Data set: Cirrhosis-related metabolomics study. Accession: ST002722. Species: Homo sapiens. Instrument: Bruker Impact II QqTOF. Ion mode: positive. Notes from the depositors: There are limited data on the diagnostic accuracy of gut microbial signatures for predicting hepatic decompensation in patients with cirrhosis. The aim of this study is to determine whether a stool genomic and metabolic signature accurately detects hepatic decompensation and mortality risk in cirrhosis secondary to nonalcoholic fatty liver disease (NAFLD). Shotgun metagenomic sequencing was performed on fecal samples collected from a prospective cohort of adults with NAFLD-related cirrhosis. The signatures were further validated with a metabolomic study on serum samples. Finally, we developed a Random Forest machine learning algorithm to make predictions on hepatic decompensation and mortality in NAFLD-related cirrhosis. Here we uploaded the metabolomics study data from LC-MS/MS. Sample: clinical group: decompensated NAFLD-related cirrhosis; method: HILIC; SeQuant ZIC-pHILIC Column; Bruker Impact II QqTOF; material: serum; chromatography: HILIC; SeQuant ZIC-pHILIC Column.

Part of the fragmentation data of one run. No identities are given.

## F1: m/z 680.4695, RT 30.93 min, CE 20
strong (>30%): 663.4533 664.4568
medium (5-30%): 607.3933 665.4641

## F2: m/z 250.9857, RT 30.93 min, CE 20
strong (>30%): 196.9667 223.9762 241.9867 250.9859

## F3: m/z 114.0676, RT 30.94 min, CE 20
strong (>30%): 70.0657 114.0662

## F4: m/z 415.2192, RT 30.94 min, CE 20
strong (>30%): 119.0852

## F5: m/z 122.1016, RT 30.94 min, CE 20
strong (>30%): 122.0965

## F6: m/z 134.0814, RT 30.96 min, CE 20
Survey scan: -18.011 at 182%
strong (>30%): 86.0962

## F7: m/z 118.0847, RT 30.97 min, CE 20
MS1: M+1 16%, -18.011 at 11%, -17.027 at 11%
strong (>30%): 72.0806

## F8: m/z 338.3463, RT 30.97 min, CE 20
strong (>30%): 338.3420

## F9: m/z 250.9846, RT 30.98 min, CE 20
strong (>30%): 196.9650 223.9756 241.9865 250.9860

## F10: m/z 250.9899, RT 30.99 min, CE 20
strong (>30%): 196.9641 223.9753 241.9868 250.9868

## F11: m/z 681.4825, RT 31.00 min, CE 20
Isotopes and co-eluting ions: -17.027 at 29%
strong (>30%): 663.4565 664.4568
medium (5-30%): 607.3888

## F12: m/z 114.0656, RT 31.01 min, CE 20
strong (>30%): 70.0658 114.0663

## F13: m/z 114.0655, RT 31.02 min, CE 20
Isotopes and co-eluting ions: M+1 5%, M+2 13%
strong (>30%): 70.0655 114.0649

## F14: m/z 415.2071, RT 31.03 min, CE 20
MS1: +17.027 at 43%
strong (>30%): 119.0849

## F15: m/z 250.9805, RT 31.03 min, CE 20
strong (>30%): 196.9654 223.9756 241.9864

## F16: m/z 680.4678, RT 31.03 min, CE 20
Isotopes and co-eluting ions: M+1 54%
strong (>30%): 663.4534 664.4565
medium (5-30%): 607.3925 665.4614

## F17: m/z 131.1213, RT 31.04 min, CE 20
strong (>30%): 86.0962

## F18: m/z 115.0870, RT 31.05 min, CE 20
strong (>30%): 70.0656 72.0806

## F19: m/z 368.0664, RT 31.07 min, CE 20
strong (>30%): 72.0814 118.0878

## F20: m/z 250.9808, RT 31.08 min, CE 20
strong (>30%): 196.9645 223.9748 241.9858

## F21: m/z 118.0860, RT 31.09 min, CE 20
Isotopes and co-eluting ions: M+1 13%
strong (>30%): 72.0806

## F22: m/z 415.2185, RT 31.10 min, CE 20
strong (>30%): 119.0850

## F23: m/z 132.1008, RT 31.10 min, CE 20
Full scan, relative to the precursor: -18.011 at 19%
strong (>30%): 86.0968

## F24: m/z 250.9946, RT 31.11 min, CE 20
strong (>30%): 196.9654 223.9756 241.9862

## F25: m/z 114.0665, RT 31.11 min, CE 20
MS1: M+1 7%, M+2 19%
strong (>30%): 70.0657 114.0657

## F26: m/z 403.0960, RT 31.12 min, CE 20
strong (>30%): 385.0838 403.0909

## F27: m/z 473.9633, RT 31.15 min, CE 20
strong (>30%): 464.9566

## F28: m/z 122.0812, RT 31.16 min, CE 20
strong (>30%): 122.0957

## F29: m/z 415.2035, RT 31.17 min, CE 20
strong (>30%): 119.0860

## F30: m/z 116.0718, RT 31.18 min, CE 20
strong (>30%): 72.0805
medium (5-30%): 70.0654

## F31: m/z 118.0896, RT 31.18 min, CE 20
strong (>30%): 72.0806

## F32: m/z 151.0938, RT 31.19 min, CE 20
strong (>30%): 150.0904

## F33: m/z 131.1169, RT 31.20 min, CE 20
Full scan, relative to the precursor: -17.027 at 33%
strong (>30%): 86.0966

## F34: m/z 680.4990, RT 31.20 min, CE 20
strong (>30%): 663.4568 664.4585
medium (5-30%): 607.3885 665.4531

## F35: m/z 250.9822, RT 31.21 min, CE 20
strong (>30%): 196.9654 223.9756 241.9857

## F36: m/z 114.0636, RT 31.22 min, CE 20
strong (>30%): 70.0651 114.0663

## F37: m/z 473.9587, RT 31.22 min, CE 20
strong (>30%): 464.9573 473.9561

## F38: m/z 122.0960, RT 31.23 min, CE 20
strong (>30%): 122.0959

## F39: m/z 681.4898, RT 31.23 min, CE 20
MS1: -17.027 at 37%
strong (>30%): 663.4521 664.4579
medium (5-30%): 607.3906 665.4545

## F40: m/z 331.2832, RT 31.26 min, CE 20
strong (>30%): 91.0540 149.0225

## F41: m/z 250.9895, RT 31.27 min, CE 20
strong (>30%): 196.9656 223.9753 241.9863 250.9869

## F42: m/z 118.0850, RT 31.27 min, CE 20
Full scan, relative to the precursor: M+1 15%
strong (>30%): 72.0808

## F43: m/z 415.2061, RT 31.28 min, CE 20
strong (>30%): 119.0853

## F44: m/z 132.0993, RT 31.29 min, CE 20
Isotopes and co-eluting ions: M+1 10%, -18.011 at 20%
strong (>30%): 86.0963

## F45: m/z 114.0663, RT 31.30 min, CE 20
strong (>30%): 70.0644 114.0661

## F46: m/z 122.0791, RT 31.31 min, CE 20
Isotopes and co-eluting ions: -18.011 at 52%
strong (>30%): 122.0962

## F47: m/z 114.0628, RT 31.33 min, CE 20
strong (>30%): 70.0652 114.0668

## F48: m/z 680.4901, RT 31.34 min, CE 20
strong (>30%): 663.4551 664.4581
medium (5-30%): 607.3936 665.4590

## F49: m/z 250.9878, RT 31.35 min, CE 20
strong (>30%): 196.9644 223.9760 241.9868 250.9875

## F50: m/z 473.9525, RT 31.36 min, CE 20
strong (>30%): 464.9546 473.9553

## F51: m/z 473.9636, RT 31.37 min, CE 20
strong (>30%): 464.9573 473.9566

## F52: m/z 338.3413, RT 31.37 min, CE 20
strong (>30%): 338.3384

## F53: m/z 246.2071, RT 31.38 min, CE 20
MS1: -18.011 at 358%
strong (>30%): 246.2029

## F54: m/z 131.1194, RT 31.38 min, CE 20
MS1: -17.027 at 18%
strong (>30%): 86.0961

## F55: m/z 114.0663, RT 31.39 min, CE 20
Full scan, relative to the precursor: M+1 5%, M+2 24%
strong (>30%): 70.0655 114.0662

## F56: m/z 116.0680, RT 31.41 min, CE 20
strong (>30%): 70.0647 72.0806

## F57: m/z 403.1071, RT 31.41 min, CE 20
strong (>30%): 109.0771 385.0794

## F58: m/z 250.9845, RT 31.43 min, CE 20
strong (>30%): 196.9649 223.9754 241.9880 250.9881

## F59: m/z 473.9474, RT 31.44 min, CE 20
strong (>30%): 464.9555

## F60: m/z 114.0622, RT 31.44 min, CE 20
strong (>30%): 70.0649 114.0662

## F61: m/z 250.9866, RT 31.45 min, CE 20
strong (>30%): 196.9657 223.9756 241.9860 250.9870

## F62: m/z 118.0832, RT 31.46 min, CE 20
strong (>30%): 72.0807
medium (5-30%): 70.0660

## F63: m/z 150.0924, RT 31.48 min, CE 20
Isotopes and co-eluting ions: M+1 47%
strong (>30%): 150.0912

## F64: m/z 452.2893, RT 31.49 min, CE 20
strong (>30%): 337.2741 419.2561

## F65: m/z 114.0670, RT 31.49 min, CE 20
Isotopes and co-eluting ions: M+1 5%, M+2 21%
strong (>30%): 70.0650 114.0672

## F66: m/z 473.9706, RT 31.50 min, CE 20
strong (>30%): 464.9539

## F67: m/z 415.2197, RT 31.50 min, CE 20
strong (>30%): 119.0846

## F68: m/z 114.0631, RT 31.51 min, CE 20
strong (>30%): 70.0653 114.0660

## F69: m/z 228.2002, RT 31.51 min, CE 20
strong (>30%): 67.0547 81.0707 83.0855 95.0855 109.1008

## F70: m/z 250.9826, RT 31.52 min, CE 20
strong (>30%): 196.9660 223.9754 241.9861 250.9856

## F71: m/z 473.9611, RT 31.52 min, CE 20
strong (>30%): 464.9554 473.9588

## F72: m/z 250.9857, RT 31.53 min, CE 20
strong (>30%): 196.9651 223.9761 241.9870 250.9877

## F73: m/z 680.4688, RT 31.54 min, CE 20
strong (>30%): 663.4529 664.4589
medium (5-30%): 607.3898 608.4020 665.4633

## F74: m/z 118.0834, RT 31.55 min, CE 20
strong (>30%): 72.0810

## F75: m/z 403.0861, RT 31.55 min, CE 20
strong (>30%): 385.0819 403.0920

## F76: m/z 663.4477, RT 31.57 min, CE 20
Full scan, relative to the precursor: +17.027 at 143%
strong (>30%): 663.4521

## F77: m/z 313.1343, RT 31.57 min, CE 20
strong (>30%): 91.0538 311.2018
medium (5-30%): 149.0224

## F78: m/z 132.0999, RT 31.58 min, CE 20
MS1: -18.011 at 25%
strong (>30%): 86.0963

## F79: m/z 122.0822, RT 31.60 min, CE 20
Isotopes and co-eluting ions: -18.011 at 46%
strong (>30%): 122.0970

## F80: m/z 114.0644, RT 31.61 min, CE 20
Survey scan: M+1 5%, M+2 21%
strong (>30%): 70.0649 114.0662

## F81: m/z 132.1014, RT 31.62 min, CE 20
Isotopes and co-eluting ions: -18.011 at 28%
strong (>30%): 86.0962

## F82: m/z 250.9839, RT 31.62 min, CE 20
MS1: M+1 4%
strong (>30%): 196.9652 223.9758 241.9871 250.9859

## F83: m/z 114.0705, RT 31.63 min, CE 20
strong (>30%): 70.0652

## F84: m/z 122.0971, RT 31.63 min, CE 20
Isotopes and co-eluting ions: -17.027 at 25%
strong (>30%): 122.0960

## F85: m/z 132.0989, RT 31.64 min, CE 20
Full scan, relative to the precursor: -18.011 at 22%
strong (>30%): 86.0960

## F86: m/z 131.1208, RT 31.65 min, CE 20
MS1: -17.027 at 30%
strong (>30%): 86.0960

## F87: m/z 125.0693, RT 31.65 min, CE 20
strong (>30%): 125.0713

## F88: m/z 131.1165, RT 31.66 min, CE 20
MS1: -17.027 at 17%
strong (>30%): 86.0963

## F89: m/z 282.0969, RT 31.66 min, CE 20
strong (>30%): 73.0281 282.0980

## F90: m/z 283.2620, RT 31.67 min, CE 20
strong (>30%): 73.0279

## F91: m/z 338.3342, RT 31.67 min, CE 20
strong (>30%): 338.3416
